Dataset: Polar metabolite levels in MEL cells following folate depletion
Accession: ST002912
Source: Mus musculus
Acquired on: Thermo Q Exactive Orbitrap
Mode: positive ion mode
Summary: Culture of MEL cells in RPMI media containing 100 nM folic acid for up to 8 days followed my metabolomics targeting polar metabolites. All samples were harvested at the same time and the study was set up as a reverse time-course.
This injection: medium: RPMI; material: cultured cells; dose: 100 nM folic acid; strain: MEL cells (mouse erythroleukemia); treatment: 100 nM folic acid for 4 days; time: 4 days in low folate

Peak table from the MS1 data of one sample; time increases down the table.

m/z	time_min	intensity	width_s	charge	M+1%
317.207	7.34	6.4e4	14	-	-
262.091	7.36	8.9e4	17	-	-
242.125	7.38	7.7e5	16	-	-
241.117	7.38	7.2e5	18	-	-
760.584	7.38	6.0e5	30	-	-
154.044	7.38	4.6e5	218	-	-
171.149	7.38	4.5e5	477	-	-
116.059	7.38	3.9e5	9	-	-
353.120	7.38	3.1e5	13	-	-
778.514	7.38	1.9e5	16	-	-
116.093	7.38	1.7e5	9	-	-
245.113	7.38	1.7e5	21	-	-
420.319	7.38	1.7e5	159	-	-
183.149	7.38	1.6e5	11	-	-
290.134	7.38	1.5e5	13	-	-
207.627	7.38	1.4e5	9	-	-
409.269	7.38	1.1e5	7	-	-
284.098	7.38	9.9e4	11	-	-
442.243	7.38	9.4e4	7	-	-
272.138	7.38	9.2e4	7	-	-
266.090	7.38	8.9e4	7	-	-
284.205	7.38	8.6e4	7	-	-
260.197	7.38	8.1e4	7	-	-
406.182	7.38	7.8e4	7	-	-
83.060	7.38	7.6e4	9	-	-
414.246	7.38	7.1e4	7	-	-
286.176	7.38	6.9e4	7	-	-
356.217	7.38	6.7e4	7	-	-
298.201	7.38	6.7e4	7	-	-
411.045	7.38	6.4e4	7	-	-
280.162	7.38	6.3e4	7	-	-
281.135	7.38	6.1e4	7	-	-
383.217	7.38	5.9e4	7	-	-
327.158	7.42	6.7e5	18	-	-
237.148	7.42	3.7e5	14	-	-
219.019	7.42	3.0e5	23	-	-
329.097	7.42	2.7e5	14	-	-
343.259	7.42	2.3e5	14	1	6
415.042	7.42	2.2e5	114	-	-
186.196	7.42	2.0e5	140	-	-
310.176	7.42	1.9e5	7	-	-
158.092	7.42	1.8e5	18	-	-
506.347	7.42	1.8e5	13	1	43
327.007	7.42	1.4e5	11	-	-
355.205	7.42	1.3e5	7	-	-
356.122	7.42	1.2e5	9	-	-
264.106	7.42	1.2e5	7	-	-
270.144	7.42	9.8e4	7	-	-
407.177	7.42	9.7e4	9	-	-
344.228	7.42	9.3e4	11	-	-
381.154	7.42	9.2e4	11	-	-
306.181	7.42	9.2e4	9	-	-
313.127	7.42	8.9e4	7	-	-
314.095	7.42	8.5e4	11	-	-
279.093	7.42	8.4e4	7	-	-
269.211	7.42	7.0e4	7	-	-
296.257	7.42	7.0e4	11	-	-
332.279	7.42	6.9e4	7	-	-
326.018	7.42	6.9e4	16	-	-
316.211	7.42	6.0e4	7	-	-
217.118	7.45	7.2e5	25	-	-
138.053	7.45	6.1e5	14	-	-
71.069	7.45	5.3e5	18	-	-
185.092	7.45	4.7e5	14	-	-
160.034	7.45	3.2e5	16	-	-
122.048	7.45	1.6e5	14	-	-
115.495	7.45	1.5e5	9	-	-
257.124	7.45	1.5e5	17	-	-
400.254	7.45	1.3e5	11	-	-
236.071	7.45	1.1e5	28	-	-
439.100	7.45	1.0e5	7	-	-
454.409	7.45	9.4e4	7	-	-
290.269	7.45	8.3e4	7	-	-
472.437	7.45	8.0e4	7	-	-
352.061	7.45	7.4e4	9	-	-
336.310	7.45	6.9e4	14	-	-
194.118	7.49	4.8e5	216	-	-
116.062	7.49	4.3e5	16	-	-
307.113	7.49	3.9e5	24	-	-
354.202	7.49	3.8e5	17	-	-
228.086	7.49	3.0e5	18	-	-
121.087	7.49	3.0e5	18	-	-
220.093	7.49	2.6e5	18	-	-
378.132	7.49	2.5e5	15	-	-
260.053	7.49	1.9e5	31	-	-
501.389	7.49	1.8e5	15	-	-
457.112	7.49	1.8e5	8	-	-
174.998	7.49	1.7e5	9	-	-
328.161	7.49	1.6e5	8	-	-
733.555	7.49	1.3e5	18	-	-
359.253	7.49	1.0e5	14	-	-
415.211	7.49	8.7e4	7	-	-
444.332	7.49	8.4e4	9	-	-
342.226	7.49	8.3e4	7	-	-
311.270	7.49	7.9e4	7	-	-
330.101	7.49	7.9e4	7	-	-
410.185	7.49	7.8e4	7	-	-
274.257	7.49	7.6e4	7	-	-
305.170	7.49	7.4e4	7	-	-
297.080	7.49	7.4e4	7	-	-
473.104	7.49	7.3e4	7	-	-
301.117	7.49	7.1e4	5	-	-
383.216	7.49	6.9e4	7	-	-
340.258	7.49	6.7e4	7	-	-
300.155	7.49	6.7e4	7	-	-
255.111	7.49	6.2e4	9	-	-
348.070	7.51	1.1e5	11	-	-
194.102	7.53	5.8e5	16	-	-
116.105	7.53	5.1e5	14	-	-
453.405	7.53	1.9e5	22	-	-
252.144	7.53	1.3e5	7	-	-
250.051	7.53	1.2e5	25	-	-
158.118	7.53	1.2e5	71	-	-
498.281	7.53	9.7e4	9	-	-
350.326	7.53	9.2e4	9	-	-
232.093	7.53	8.7e4	9	-	-
354.336	7.53	7.6e4	9	-	-
310.310	7.53	6.7e4	5	-	-
286.176	7.53	6.0e4	5	-	-
281.134	7.53	5.9e4	7	-	-
304.299	7.53	5.7e4	7	-	-
416.372	7.53	5.6e4	7	-	-
294.132	7.53	5.5e4	5	-	-
131.118	7.57	2.0e5	69	-	-
170.096	7.57	1.5e5	76	-	-
758.567	7.57	1.5e5	18	-	-
230.140	7.57	1.4e5	11	-	-
385.219	7.57	1.3e5	14	-	-
283.190	7.57	8.4e4	7	-	-
255.008	7.57	8.3e4	57	-	-
356.243	7.57	8.1e4	67	-	-
165.113	7.57	8.1e4	23	-	-
288.253	7.57	7.9e4	14	-	-
405.151	7.57	7.9e4	14	-	-
311.087	7.57	7.6e4	7	-	-
257.153	7.57	7.5e4	5	-	-
149.013	7.57	6.6e4	9	-	-
293.151	7.57	6.3e4	16	-	-
322.187	7.57	6.3e4	9	-	-
274.154	7.57	5.9e4	7	-	-
343.234	7.61	4.7e5	13	1	12
97.991	7.61	2.6e5	76	-	-
183.149	7.61	1.5e5	51	-	-
256.175	7.61	1.2e5	6	-	-
90.091	7.61	1.2e5	69	-	-
96.081	7.61	1.1e5	69	-	-
358.201	7.61	1.1e5	6	-	-
241.059	7.61	1.1e5	35	-	-
329.005	7.61	1.1e5	29	-	-
272.138	7.61	1.0e5	8	-	-
349.160	7.61	1.0e5	11	-	-
160.153	7.61	1.0e5	37	-	-
188.092	7.61	1.0e5	21	-	-
228.232	7.61	9.7e4	69	-	-
787.601	7.61	9.6e4	14	-	-
112.095	7.61	8.9e4	60	-	-
313.175	7.61	8.6e4	17	1	7
160.097	7.61	8.3e4	21	-	-
294.122	7.61	8.2e4	9	-	-
311.269	7.61	8.1e4	7	-	-
344.228	7.61	7.4e4	11	-	-
251.981	7.61	7.1e4	15	-	-
354.124	7.61	7.0e4	7	-	-
326.070	7.61	6.6e4	9	-	-
280.162	7.61	5.9e4	7	-	-
300.216	7.61	5.9e4	14	-	-
476.305	7.61	5.6e4	7	-	-
146.980	7.64	3.9e5	114	-	-
263.076	7.64	2.7e5	20	-	-
182.073	7.64	1.6e5	14	-	-
226.045	7.64	1.6e5	18	-	-
171.075	7.64	1.6e5	14	-	-
127.076	7.64	1.5e5	16	-	-
185.184	7.64	1.5e5	62	-	-
311.148	7.64	1.1e5	14	-	-
444.140	7.64	1.0e5	16	1	39
384.187	7.64	9.9e4	8	-	-
423.162	7.64	9.6e4	28	-	-
260.197	7.64	9.2e4	17	-	-
121.065	7.64	8.0e4	11	-	-
664.460	7.64	7.9e4	60	-	-
191.111	7.64	7.9e4	39	-	-
83.060	7.64	7.6e4	62	-	-
424.363	7.64	7.5e4	9	-	-
247.129	7.64	7.2e4	11	-	-
117.139	7.64	7.2e4	21	-	-
281.113	7.64	6.1e4	9	-	-
314.269	7.64	6.0e4	7	-	-
404.148	7.66	2.6e5	20	-	-
147.044	7.68	5.5e5	14	-	-
119.049	7.68	4.8e5	14	-	-
130.068	7.68	3.2e5	16	-	-
204.063	7.68	1.7e5	14	-	-
156.074	7.68	1.6e5	16	-	-
173.081	7.68	1.6e5	14	-	-
194.113	7.68	1.3e5	14	-	-
170.092	7.68	1.2e5	14	-	-
189.087	7.68	1.2e5	21	-	-
223.101	7.68	1.2e5	39	-	-
142.096	7.68	1.1e5	14	-	-
308.134	7.68	1.1e5	23	1	8
143.081	7.68	9.4e4	18	-	-
236.998	7.68	7.8e4	44	-	-
234.097	7.68	7.1e4	14	-	-
214.127	7.68	6.1e4	11	-	-
296.258	7.68	5.8e4	7	-	-
268.159	7.70	1.0e5	30	-	-
422.159	7.72	4.9e5	30	-	-
268.085	7.72	4.3e5	14	1	12
333.169	7.72	2.7e5	11	1	5
403.171	7.72	1.6e5	10	1	8
288.203	7.72	1.3e5	14	-	-
331.161	7.72	1.3e5	9	-	-
183.168	7.72	1.2e5	16	-	-
126.055	7.72	1.1e5	35	-	-
183.078	7.72	1.1e5	16	-	-
144.096	7.72	1.1e5	11	-	-
116.053	7.72	9.6e4	60	-	-
165.051	7.72	8.4e4	12	-	-
304.150	7.72	8.4e4	15	-	-
348.140	7.72	8.3e4	17	-	-
147.076	7.72	8.1e4	23	-	-
151.096	7.72	8.0e4	62	-	-
246.133	7.72	7.8e4	60	-	-
413.198	7.72	6.5e4	13	-	-
457.191	7.72	6.3e4	30	-	-
124.041	7.72	6.3e4	46	-	-
261.055	7.72	5.8e4	14	-	-
200.164	7.76	1.9e5	78	-	-
263.123	7.76	1.5e5	13	-	-
324.216	7.76	1.3e5	60	-	-
116.126	7.76	1.1e5	60	-	-
217.191	7.76	1.0e5	62	-	-
174.998	7.76	8.2e4	51	-	-
203.183	7.76	8.1e4	21	-	-
98.096	7.76	7.8e4	25	-	-
125.107	7.76	7.3e4	16	-	-
200.128	7.76	6.9e4	62	-	-
435.208	7.76	6.4e4	24	-	-
364.117	7.78	1.6e5	13	1	8
289.248	7.80	1.1e5	59	-	-
150.112	7.80	8.5e4	74	-	-
159.168	7.80	6.5e4	51	-	-
620.436	7.80	6.4e4	60	-	-
127.087	7.80	6.0e4	9	-	-
254.175	7.80	5.8e4	51	-	-
452.394	7.80	5.5e4	12	-	-
242.077	7.84	8.4e4	16	-	-
432.387	7.84	7.1e4	62	-	-
369.213	7.87	2.0e5	24	-	-
235.129	7.87	2.0e5	18	-	-
217.155	7.87	1.5e5	18	-	-
259.238	7.87	9.1e4	62	-	-
128.953	7.87	8.9e4	39	-	-
103.956	7.87	6.3e4	23	-	-
417.209	7.89	1.5e5	12	1	25
464.373	7.89	7.6e4	65	-	-
359.204	7.89	5.6e4	28	-	-
405.570	7.91	2.4e5	15	2	30
832.109	7.91	1.5e5	14	-	-
261.144	7.91	1.2e5	24	-	-
218.113	7.91	1.0e5	23	-	-
316.284	7.91	7.2e4	58	-	-
155.107	7.91	7.2e4	53	-	-
146.118	7.91	7.1e4	16	-	-
247.057	7.91	7.0e4	12	-	-
274.257	7.91	6.5e4	40	-	-
152.057	7.91	5.5e4	23	-	-
224.059	7.95	1.8e5	18	-	-
254.123	7.95	1.6e5	14	-	-
222.043	7.95	9.0e4	14	-	-
277.199	7.95	9.0e4	67	-	-
177.087	7.95	6.9e4	46	-	-
90.014	7.95	5.7e4	12	-	-
280.102	7.95	5.7e4	16	-	-
383.103	7.95	5.5e4	23	-	-
416.554	7.97	1.5e5	12	1	32
257.027	7.99	1.6e5	14	-	-
371.113	7.99	1.0e5	15	-	-
253.129	7.99	9.1e4	9	-	-
330.263	7.99	8.9e4	63	-	-
237.196	7.99	7.9e4	60	-	-
129.102	7.99	5.7e4	44	-	-
380.148	8.01	7.1e4	10	1	13
366.132	8.03	4.1e5	10	1	12
401.114	8.03	2.2e5	22	1	14
350.101	8.03	9.2e4	12	-	-
286.212	8.03	6.2e4	51	-	-
86.060	8.03	5.6e4	37	-	-
385.129	8.05	7.5e5	14	-	-
266.069	8.05	5.1e5	14	-	-
170.129	8.07	7.8e5	30	1	10
246.097	8.07	4.9e5	16	-	-
274.187	8.07	1.0e5	17	-	-
199.623	8.07	6.6e4	9	-	-
284.135	8.09	6.1e4	17	-	-
234.097	8.11	2.2e5	16	-	-
89.035	8.11	2.0e5	21	-	-
386.132	8.11	1.0e5	14	-	-
190.064	8.11	8.1e4	21	-	-
437.345	8.11	6.6e4	65	-	-
362.086	8.12	6.0e4	14	-	-
213.123	8.14	5.1e5	48	1	12
198.089	8.14	4.6e5	14	-	-
249.108	8.14	6.8e4	12	-	-
236.014	8.14	6.6e4	25	-	-
147.022	8.18	2.0e5	30	-	-
313.143	8.18	9.8e4	73	-	-
164.067	8.18	7.3e4	49	-	-
143.040	8.18	6.6e4	44	-	-
166.107	8.18	5.7e4	37	-	-
950.598	8.22	7.0e4	14	-	-
131.162	8.22	5.9e4	49	-	-
274.092	8.22	5.9e4	9	-	-
355.234	8.24	7.4e4	16	-	-
252.053	8.24	7.1e4	14	-	-
172.067	8.26	6.0e5	14	-	-
188.035	8.26	1.3e5	12	-	-
149.027	8.26	7.4e4	9	-	-
123.040	8.30	4.0e5	76	-	-
236.150	8.30	2.3e5	19	-	-
124.087	8.30	2.0e5	92	-	-
950.819	8.30	1.6e5	14	-	-
245.042	8.30	9.0e4	30	-	-
243.108	8.30	8.7e4	19	-	-
279.046	8.30	8.1e4	24	-	-
141.051	8.30	5.5e4	32	-	-
380.112	8.34	2.7e5	12	1	15
261.108	8.34	2.3e5	13	1	13
230.006	8.34	1.9e5	53	-	-
247.129	8.34	1.4e5	23	-	-
406.132	8.34	1.4e5	15	-	-
384.150	8.34	1.4e5	15	-	-
951.043	8.34	1.1e5	14	-	-
224.113	8.34	1.1e5	12	-	-
357.213	8.34	9.7e4	36	-	-
429.208	8.34	9.7e4	21	-	-
248.124	8.34	7.3e4	25	-	-
212.084	8.34	6.9e4	12	-	-
288.119	8.34	6.7e4	15	-	-
358.233	8.34	6.2e4	60	-	-
227.102	8.34	6.1e4	18	-	-
218.987	8.34	5.9e4	19	-	-
311.090	8.34	5.8e4	12	-	-
158.081	8.34	5.7e4	23	-	-
402.144	8.34	5.6e4	12	-	-
243.097	8.38	1.7e5	16	-	-
708.512	8.38	1.6e5	62	-	-
950.932	8.38	1.4e5	21	-	-
82.014	8.38	1.3e5	58	-	-
168.077	8.38	1.0e5	23	-	-
125.038	8.38	7.8e4	49	-	-
171.185	8.38	6.2e4	37	-	-
402.094	8.39	1.1e5	13	-	-
425.170	8.39	1.0e5	13	-	-
203.103	8.41	5.8e5	18	1	9
230.042	8.41	5.4e5	14	-	-
173.021	8.41	3.6e5	12	-	-
164.995	8.41	3.2e5	14	-	-
666.131	8.41	2.1e5	16	-	-
291.021	8.41	1.7e5	14	-	-
234.998	8.41	1.4e5	12	-	-
351.031	8.41	1.3e5	13	-	-
139.018	8.41	1.2e5	65	-	-
250.051	8.41	1.2e5	23	-	-
256.979	8.41	1.2e5	13	-	-
441.155	8.41	1.1e5	15	1	11
428.275	8.41	1.1e5	67	-	-
515.090	8.41	5.8e4	9	-	-
355.116	8.41	5.6e4	12	-	-
221.113	8.41	5.5e4	9	-	-
258.073	8.43	9.1e4	14	-	-
273.054	8.43	6.5e4	13	-	-
292.115	8.45	7.9e5	9	1	12
230.027	8.45	2.5e5	51	-	-
574.094	8.45	2.2e5	14	-	-
285.013	8.45	1.6e5	9	-	-
98.984	8.45	1.3e5	14	-	-
252.144	8.45	1.1e5	48	-	-
181.008	8.45	9.6e4	9	-	-
345.188	8.47	2.1e5	14	-	-
374.155	8.47	6.2e4	16	-	-
106.086	8.49	3.6e5	25	-	-
339.264	8.49	2.5e5	62	-	-
330.129	8.49	1.8e5	14	1	5
102.128	8.49	1.7e5	67	-	-
229.199	8.49	1.3e5	76	-	-
185.056	8.49	1.2e5	16	-	-
292.025	8.49	8.9e4	14	-	-
364.136	8.49	8.0e4	65	-	-
238.180	8.49	5.6e4	42	-	-
276.051	8.53	5.4e5	13	1	9
163.054	8.53	5.3e5	76	-	-
260.160	8.53	3.8e5	11	1	14
348.140	8.53	2.9e5	10	1	12
147.076	8.53	2.4e5	21	-	-
222.998	8.53	1.8e5	11	-	-
298.096	8.53	1.6e5	50	-	-
372.238	8.53	1.5e5	63	-	-
167.061	8.53	1.4e5	71	-	-
